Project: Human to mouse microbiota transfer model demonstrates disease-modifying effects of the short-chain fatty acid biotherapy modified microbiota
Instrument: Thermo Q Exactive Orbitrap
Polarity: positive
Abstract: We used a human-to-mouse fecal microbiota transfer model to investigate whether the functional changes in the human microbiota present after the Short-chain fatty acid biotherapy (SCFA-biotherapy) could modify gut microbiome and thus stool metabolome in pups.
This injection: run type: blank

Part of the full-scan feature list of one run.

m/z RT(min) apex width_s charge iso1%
213.1490 3.68 2.1e6 66 1 17
280.1630 3.68 1.1e6 74 - -
204.1388 3.68 5.7e5 64 - -
159.0655 3.69 1.3e7 16 1 7
223.0970 3.69 6.6e6 63 - -
179.1071 3.69 1.2e6 69 - -
308.2799 3.69 9.4e5 57 - -
236.1132 3.71 4.6e7 19 1 10
149.0236 3.71 9.2e6 68 1 10
177.0551 3.71 6.9e6 31 1 11
264.2537 3.71 1.8e6 64 - -
209.1904 3.71 1.6e6 65 - -
241.0687 3.71 1.0e6 13 1 10
227.1651 3.71 7.6e5 69 - -
253.1801 3.71 5.2e5 32 - -
249.2062 3.71 4.7e5 23 - -
219.0868 3.71 4.5e5 14 - -
247.2271 3.72 2.4e6 63 - -
205.0865 3.72 7.7e5 78 - -
205.1438 3.72 5.9e5 16 - -
288.2528 3.72 5.0e5 33 - -
191.1799 3.74 1.2e6 59 - -
153.1277 3.74 9.0e5 35 - -
224.1007 3.74 8.6e5 34 1 15
244.2273 3.74 7.9e5 63 1 17
289.2743 3.74 6.5e5 69 - -
185.1542 3.74 4.5e5 58 - -
309.2040 3.75 5.3e5 52 - -
291.2534 3.77 5.0e5 28 - -
135.1171 3.82 6.3e5 54 - -
158.1543 3.83 1.5e7 27 1 10
183.0786 3.83 8.7e5 16 - -
169.1226 3.83 6.0e5 79 - -
191.1651 3.83 5.0e5 24 - -
268.2123 3.85 1.1e6 22 1 18
200.2014 3.85 8.3e5 77 - -
133.1014 3.85 4.8e5 26 - -
151.1120 3.86 8.6e5 47 - -
272.2224 3.88 4.7e5 13 - -
338.3420 3.92 7.8e5 82 1 30
211.1699 3.92 5.9e5 57 - -
109.1013 3.92 5.3e5 85 - -
207.1595 3.94 1.0e8 20 1 11
224.1861 3.94 4.7e7 20 1 12
228.1962 3.94 6.4e6 57 1 14
288.2900 3.94 2.6e6 37 - -
229.1422 3.94 6.8e5 22 - -
151.0968 3.96 6.0e6 22 1 7
133.0862 3.96 2.0e6 22 1 8
680.5170 3.96 1.9e6 43 - -
145.1226 3.96 1.5e6 22 1 15
364.3424 3.96 4.5e5 72 - -
89.0597 3.97 1.3e6 23 - -
207.1391 3.97 6.6e5 23 - -
217.1075 3.99 8.6e6 23 1 11
234.1341 3.99 4.2e6 24 1 12
214.1806 4.00 1.2e6 50 1 14
251.1858 4.02 1.5e6 53 - -
289.2928 4.02 4.9e5 36 - -
193.1591 4.02 4.6e5 57 - -
163.1333 4.03 1.1e7 20 1 9
180.1599 4.05 2.6e6 20 1 8
107.0704 4.07 1.0e6 22 - -
437.3740 4.08 4.4e5 72 - -
200.1650 4.10 1.1e6 55 1 15
244.1911 4.16 9.0e6 11 1 14
266.1729 4.16 7.1e5 11 - -
226.1806 4.18 4.9e6 11 - -
270.2184 4.19 7.3e5 42 - -
216.1963 4.21 6.9e5 22 - -
681.5212 4.22 5.2e5 26 - -
171.1496 4.25 1.0e6 80 - -
149.1176 4.30 2.0e6 21 1 9
119.0858 4.32 4.6e5 51 - -
680.5213 4.40 2.4e6 40 1 24
212.1650 4.41 1.0e6 11 1 12
230.1755 4.43 1.4e6 11 1 17
193.1439 4.43 8.8e5 14 - -
172.1700 4.44 1.4e6 69 - -
259.2205 4.44 1.4e6 13 - -
344.2276 4.49 7.4e5 18 1 22
186.1494 4.49 4.5e5 89 - -
135.1018 4.51 1.7e6 10 - -
155.1070 4.51 5.3e5 63 - -
159.1129 4.54 6.9e5 11 - -
283.1756 4.60 1.2e6 10 1 13
146.1179 4.60 5.9e5 8 - -
144.1387 4.60 4.7e5 91 - -
245.1951 4.62 5.8e5 15 - -
244.2018 4.63 5.9e6 8 - -
167.1071 4.63 2.0e6 9 1 7
198.1494 4.63 1.5e6 7 - -
216.1599 4.63 1.4e6 7 - -
185.1177 4.63 1.1e6 10 - -
413.2889 4.63 1.1e6 6 2 50
173.0813 4.63 8.8e5 20 - -
130.0865 4.63 6.2e5 101 - -
599.4023 4.65 7.7e6 5 1 37
300.2030 4.65 6.3e6 9 2 24
239.1496 4.65 5.7e6 7 1 10
256.1760 4.65 4.1e6 6 1 10
239.1392 4.65 3.5e6 6 1 11
252.1446 4.65 1.3e6 5 - -
235.1182 4.65 1.2e6 5 - -
616.4279 4.65 8.4e5 5 1 36
183.1021 4.65 7.9e5 16 - -
142.1230 4.65 4.4e5 77 - -
195.1233 4.66 4.6e6 9 1 9
372.2496 4.66 2.0e6 5 - -
234.0776 4.66 1.8e6 83 - -
228.1235 4.66 6.4e5 8 - -
212.1495 4.66 5.4e5 10 - -
227.1758 4.68 2.6e7 14 1 13
188.1287 4.68 7.3e5 29 - -
170.1181 4.69 1.1e6 27 1 14
462.3495 4.69 5.3e5 13 - -
100.0758 4.85 4.8e5 118 - -
212.1649 4.87 5.4e5 16 - -
259.2206 4.95 8.1e5 12 - -
172.1336 4.96 8.2e5 74 - -
244.2018 4.98 5.3e6 8 - -
198.1495 4.98 1.1e6 6 - -
216.1599 4.98 1.0e6 6 - -
344.2281 4.98 6.2e5 9 1 22
300.2021 4.99 3.6e6 9 1 13
283.1758 4.99 1.4e6 9 1 13
226.0828 4.99 1.2e6 122 - -
373.2336 5.01 4.9e7 13 1 19
256.1761 5.01 2.2e6 19 1 10
355.2234 5.01 1.4e6 13 1 24
395.2157 5.01 1.4e6 9 1 20
185.1290 5.01 5.4e5 92 - -
239.1498 5.03 3.7e6 23 1 10
462.3495 5.03 6.5e5 13 2 64
268.8935 5.03 5.5e5 83 - -
146.0815 5.04 9.3e5 111 - -
162.9295 5.04 5.4e5 77 - -
162.0765 5.04 4.4e5 69 - -
212.0957 5.06 2.6e7 80 - -
349.2649 5.06 2.4e6 20 1 11
190.1080 5.06 6.2e5 79 - -
194.0854 5.06 5.3e5 76 - -
141.1138 5.07 3.2e6 106 1 7
229.1828 5.07 1.9e6 23 - -
97.9915 5.09 8.7e5 75 - -
171.1133 5.10 3.2e6 101 - -
123.0406 5.10 1.0e6 76 - -
139.0182 5.10 9.5e5 79 - -
349.7667 5.10 9.2e5 20 - -
348.7734 5.10 4.5e5 32 - -
104.0708 5.12 1.1e6 110 - -
202.9223 5.12 7.0e5 79 - -
212.1495 5.15 5.4e5 28 - -
213.0994 5.17 2.2e6 78 - -
214.0914 5.18 1.2e6 80 - -
194.1183 5.18 7.3e5 80 - -
225.1470 5.20 5.7e5 110 - -
159.1128 5.20 5.2e5 28 - -
204.0984 5.22 7.9e5 110 - -
121.0651 5.23 9.0e6 108 - -
255.1344 5.23 7.3e5 75 - -
224.1288 5.23 5.3e5 58 - -
138.0917 5.26 3.9e6 110 - -
146.1655 5.26 9.5e5 62 - -
112.0871 5.26 8.9e5 112 - -
214.1192 5.30 1.0e6 118 - -
122.0683 5.34 7.7e5 96 - -
615.4043 5.74 7.2e5 73 - -
274.9108 6.00 7.1e5 166 - -
152.1285 6.08 6.9e5 15 - -
318.9005 6.15 4.6e5 166 - -
244.2017 6.16 4.9e5 8 - -
114.0916 6.18 1.9e7 14 1 7
195.1233 6.18 3.0e6 15 1 10
212.1495 6.18 4.6e5 14 - -
256.1762 6.18 4.5e5 6 - -
168.1235 6.28 7.9e5 100 - -
340.8822 6.28 4.6e5 157 - -
383.2180 7.38 6.2e5 72 - -
239.1281 7.44 7.7e5 70 - -
163.0757 7.46 7.0e5 80 - -
103.0867 7.46 6.5e5 7 - -
276.1962 7.47 3.5e6 69 1 21
400.2446 7.47 8.8e5 61 - -
195.1232 7.49 1.4e6 15 - -
102.0915 7.49 9.1e5 19 - -
122.0716 7.49 5.1e5 4 - -
88.0758 7.49 4.6e5 11 - -
144.9825 7.52 7.9e6 38 - -
146.9806 7.54 3.8e6 18 1 6
130.9667 7.55 5.7e5 9 - -
257.1500 7.55 5.6e5 49 - -
313.1760 7.57 6.3e5 24 - -
145.9857 7.57 4.5e5 19 - -
213.1783 7.58 8.2e5 6 - -
613.4168 7.60 1.4e6 6 - -
226.1804 7.60 1.1e6 6 - -
235.9133 7.60 9.4e5 14 - -
343.3070 7.60 9.4e5 9 - -
249.1582 7.60 9.1e5 6 - -
415.2233 7.60 8.2e5 8 - -
180.1024 7.60 7.7e5 9 - -
103.9556 7.60 4.5e5 39 - -
340.2597 7.61 5.6e8 5 2 40
453.3442 7.61 4.1e8 6 1 26
227.1758 7.61 2.2e8 5 1 13
679.5117 7.61 2.0e8 5 1 41
470.3708 7.61 7.7e7 6 1 26
387.2492 7.61 2.6e7 5 1 18
701.4940 7.61 2.4e7 5 1 38
696.5386 7.61 2.2e7 6 1 43
351.2507 7.61 2.1e7 5 2 42
475.3260 7.61 1.3e7 5 1 28
239.1395 7.61 1.1e7 6 1 13
276.7284 7.61 6.3e6 9 2 34
227.6775 7.61 5.1e6 5 - -
151.0968 7.61 3.0e6 5 - -
464.3352 7.61 2.8e6 4 2 55
331.2543 7.61 2.6e6 11 2 41
244.1914 7.61 1.7e6 6 - -
362.2413 7.61 1.6e6 4 - -
233.9153 7.61 1.5e6 10 - -
113.3347 7.61 1.2e6 7 - -
209.1654 7.61 1.2e6 5 - -
168.1235 7.61 1.1e6 5 - -
100.1125 7.61 1.1e6 5 - -
256.1652 7.61 1.1e6 9 - -
187.1445 7.61 1.1e6 4 - -
216.1598 7.61 9.1e5 5 - -
97.6840 7.61 8.7e5 6 - -
195.0659 7.61 8.5e5 5 - -
100.0758 7.61 8.1e5 6 - -
156.1023 7.61 8.0e5 5 - -
100.1091 7.61 7.7e5 6 - -
404.2339 7.61 7.4e5 8 - -
228.2692 7.61 6.5e5 10 - -
85.1893 7.61 6.3e5 5 - -
169.8766 7.61 6.1e5 6 - -
224.0919 7.61 5.9e5 8 - -
469.3397 7.61 5.4e5 9 - -
129.1025 7.61 5.3e5 13 - -
124.0971 7.63 1.2e7 4 - -
453.8456 7.63 1.1e7 6 1 9
107.0704 7.63 8.2e6 5 - -
599.4026 7.63 5.3e6 6 1 33
217.1076 7.63 3.2e6 5 - -
413.2879 7.63 3.1e6 6 2 47
170.1180 7.63 3.0e6 6 - -
252.1445 7.63 2.8e6 4 - -
188.1287 7.63 2.2e6 6 - -
89.0598 7.63 2.1e6 4 - -
235.1181 7.63 1.8e6 6 - -
372.2503 7.63 1.8e6 4 - -
85.0640 7.63 1.7e6 6 - -
261.1210 7.63 1.7e6 6 - -
228.1236 7.63 1.6e6 5 - -
244.2014 7.63 1.6e6 6 - -
343.2937 7.63 1.6e6 3 - -
155.1182 7.63 1.6e6 5 - -
348.2577 7.63 1.5e6 5 - -
129.0524 7.63 1.2e6 4 - -
257.0995 7.63 1.2e6 5 - -
412.7961 7.63 1.0e6 4 - -
371.2646 7.63 9.7e5 5 - -
183.1021 7.63 9.4e5 8 - -
198.1492 7.63 8.0e5 9 - -
230.1752 7.63 7.6e5 4 - -
204.1235 7.63 7.4e5 7 - -
210.1326 7.63 7.4e5 4 - -
184.1339 7.63 7.3e5 5 - -
246.1340 7.63 6.9e5 9 - -
126.0552 7.63 6.8e5 11 - -
144.0657 7.63 6.7e5 4 - -
231.1707 7.63 6.6e5 3 - -
187.1080 7.63 6.1e5 5 - -
131.1182 7.63 6.0e5 8 - -
299.2211 7.63 5.6e5 5 - -
89.0710 7.63 5.5e5 6 - -
173.1288 7.63 4.9e5 6 - -
452.3585 7.63 4.5e5 9 - -
123.0555 7.64 1.4e7 5 - -
148.0971 7.64 1.7e6 5 - -
202.1809 7.64 1.0e6 5 - -
128.0708 7.64 8.2e5 5 - -
173.0806 7.64 6.6e5 7 - -
245.1777 7.64 6.5e5 5 - -
172.0971 7.64 5.9e5 5 - -
127.0867 7.64 5.2e5 9 - -
241.1552 7.64 5.2e5 59 - -
356.2559 7.64 5.1e5 4 - -
300.2047 7.66 1.2e6 6 - -
223.1150 7.66 4.8e5 6 - -
244.2640 7.71 6.6e5 21 - -
275.2235 7.72 5.4e5 78 - -
139.0505 7.82 7.4e5 19 1 11
124.0395 7.88 1.1e6 15 - -
106.0864 7.94 6.4e5 12 - -
134.0814 7.96 4.8e6 10 1 7
116.0708 7.97 1.1e6 16 - -
156.0638 7.97 5.6e5 12 - -
235.0813 8.10 5.0e5 27 - -
637.3861 8.12 3.5e6 18 - -
118.0864 8.12 1.8e6 69 - -
250.0515 8.12 1.1e6 28 - -
615.4041 8.16 2.2e7 24 1 39
234.0775 8.16 5.4e6 29 - -
225.1462 8.16 5.2e5 225 - -
373.2337 8.18 3.2e6 59 1 21
638.3892 8.18 1.4e6 17 - -
103.0504 8.21 4.6e5 11 - -
214.1191 8.45 9.0e5 193 - -
141.1138 8.46 2.8e6 81 - -
112.0871 8.76 8.8e5 260 - -
266.0802 8.82 7.4e5 16 - -
443.2248 8.84 5.0e5 8 - -
455.1856 8.84 4.6e5 12 1 26
222.1162 8.85 5.2e7 15 1 10
244.0982 8.85 4.5e6 14 1 10
260.0722 8.85 7.5e5 12 - -
140.0380 8.85 4.6e5 13 - -
495.2971 8.95 8.9e5 196 - -
130.1593 9.01 1.4e7 45 1 9
241.1663 9.01 5.3e5 93 - -
150.1128 9.17 3.2e6 21 1 7
375.2396 9.20 5.4e5 60 - -
373.2336 9.28 1.5e7 74 1 20
146.0642 9.29 6.1e5 14 - -
228.1346 9.43 5.4e5 97 - -
190.1080 9.45 6.3e5 246 - -
250.1186 9.67 5.8e5 25 - -
349.7669 9.69 5.0e5 60 - -
171.1132 9.83 3.3e6 353 - -
200.1148 9.83 8.8e5 128 - -
141.1137 9.84 3.4e6 206 - -
129.1049 9.88 6.4e6 15 - -
349.2649 9.88 1.2e6 87 1 11
176.1139 9.89 2.7e7 15 - -
175.1106 9.89 1.0e6 15 - -
136.0640 10.16 1.5e6 33 - -
130.0501 10.24 4.7e5 43 - -
92.1103 10.33 9.2e5 8 - -
138.1160 10.52 1.1e6 14 - -
194.0852 10.52 6.4e5 248 - -
250.0515 10.52 6.2e5 30 - -
239.1067 10.52 4.7e5 38 - -
138.1223 10.52 4.6e5 13 - -
139.1193 10.53 4.3e7 16 - -
235.0812 10.53 5.2e5 202 - -
92.1103 10.55 3.1e6 16 - -
204.0984 10.64 1.5e6 223 - -
192.1388 10.69 1.5e7 58 1 13
139.0505 10.94 1.1e6 34 - -
92.1103 10.99 1.8e6 8 - -
139.1193 11.05 2.0e7 16 - -
92.1103 11.05 1.7e6 8 - -
180.1160 11.13 4.2e6 15 - -
181.1131 11.13 4.9e5 13 - -
186.1243 11.18 5.6e5 144 1 19
97.9914 11.24 9.4e5 169 - -
141.0373 11.27 5.7e5 13 - -
119.0553 11.29 6.4e6 14 - -
214.1005 11.29 5.1e5 349 - -
156.0724 11.37 6.4e6 16 - -
138.0488 11.37 9.6e5 16 - -
104.0707 11.54 1.9e6 255 - -
127.0728 11.55 3.4e6 16 1 3
199.1011 11.55 4.5e5 16 - -
217.1238 11.57 1.2e6 18 - -
200.1051 11.60 4.2e6 19 - -
240.1106 11.60 8.7e5 18 - -
218.1285 11.62 1.1e7 19 - -
195.1350 11.62 2.2e6 18 - -
155.0542 11.68 1.0e6 15 - -
164.0921 11.76 1.3e6 18 - -
168.0696 11.79 5.1e5 18 - -
97.9914 11.82 9.3e5 27 - -
223.1309 11.96 5.0e5 105 - -
305.2288 12.04 5.4e5 19 - -
178.1231 12.11 7.0e5 65 1 15
211.1301 12.24 5.1e5 16 - -
234.0775 12.36 5.8e6 249 - -
124.1003 12.38 1.5e7 17 - -
464.8833 12.50 6.5e5 108 - -
296.9185 12.52 1.8e6 99 - -
701.4940 12.55 7.5e5 131 1 48
274.9347 12.55 5.3e5 71 - -
168.9464 12.56 7.1e6 102 - -
122.0065 12.56 6.6e5 244 - -
358.9177 12.56 5.5e5 104 - -
194.1182 12.58 3.1e6 134 - -
97.9914 12.58 1.0e6 34 - -
148.0971 12.58 6.1e5 206 - -
446.8460 12.58 5.5e5 132 - -
106.9717 12.59 8.5e5 102 - -
716.8304 12.59 6.4e5 117 - -
122.1018 12.61 4.9e5 6 - -
234.9182 12.63 5.6e6 110 - -
122.0742 12.63 7.0e5 15 - -
122.0992 12.63 5.9e5 12 - -
526.8843 12.64 8.9e5 126 - -
